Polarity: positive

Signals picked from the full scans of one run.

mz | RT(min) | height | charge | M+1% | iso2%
260.925 | 6.26 | 2.2e3 | - | - | -
757.469 | 6.27 | 1.1e4 | 1 | 34 | 9
215.921 | 6.27 | 2.3e3 | - | - | -
297.261 | 6.27 | 2.6e3 | - | - | -
329.210 | 6.28 | 3.8e3 | - | - | -
729.415 | 6.28 | 3.6e3 | 1 | 41 | 19
401.286 | 6.28 | 3.4e3 | 1 | 22 | -
606.559 | 6.28 | 2.4e3 | - | - | -
538.245 | 6.28 | 2.3e3 | 1 | 41 | -
396.333 | 6.28 | 2.2e3 | - | - | -
291.251 | 6.28 | 1.4e4 | 1 | 16 | -
492.240 | 6.28 | 7.9e3 | - | - | -
476.274 | 6.29 | 1.1e4 | 1 | 23 | -
246.623 | 6.29 | 1.0e4 | 2 | 25 | -
436.282 | 6.29 | 9.4e3 | - | - | -
449.199 | 6.29 | 4.4e3 | - | - | -
380.336 | 6.29 | 4.1e3 | 1 | 22 | -
352.305 | 6.29 | 3.4e3 | 1 | 22 | -
255.631 | 6.29 | 2.8e3 | - | - | -
691.462 | 6.29 | 4.5e3 | - | - | -
530.322 | 6.29 | 4.2e3 | 1 | 26 | -
490.222 | 6.29 | 2.0e3 | - | - | -
647.435 | 6.30 | 7.6e3 | - | - | -
685.391 | 6.30 | 6.0e3 | 1 | 37 | 15
494.290 | 6.30 | 5.3e3 | 2 | 55 | -
256.299 | 6.30 | 2.1e3 | - | - | -
279.092 | 6.31 | 8.1e3 | - | - | -
664.725 | 6.31 | 7.0e3 | - | - | -
595.261 | 6.31 | 3.3e3 | 1 | 32 | -
343.195 | 6.31 | 2.8e3 | 2 | 35 | -
502.345 | 6.31 | 6.1e3 | 1 | 29 | -
318.118 | 6.31 | 5.7e3 | - | - | -
177.957 | 6.31 | 4.9e3 | - | - | -
665.258 | 6.31 | 4.1e3 | 1 | 40 | -
664.244 | 6.31 | 3.3e3 | - | - | -
618.246 | 6.31 | 3.3e3 | - | - | -
619.258 | 6.31 | 2.9e3 | - | - | -
692.485 | 6.31 | 2.6e3 | - | - | -
296.621 | 6.31 | 2.2e3 | - | - | -
304.607 | 6.31 | 2.1e3 | - | - | -
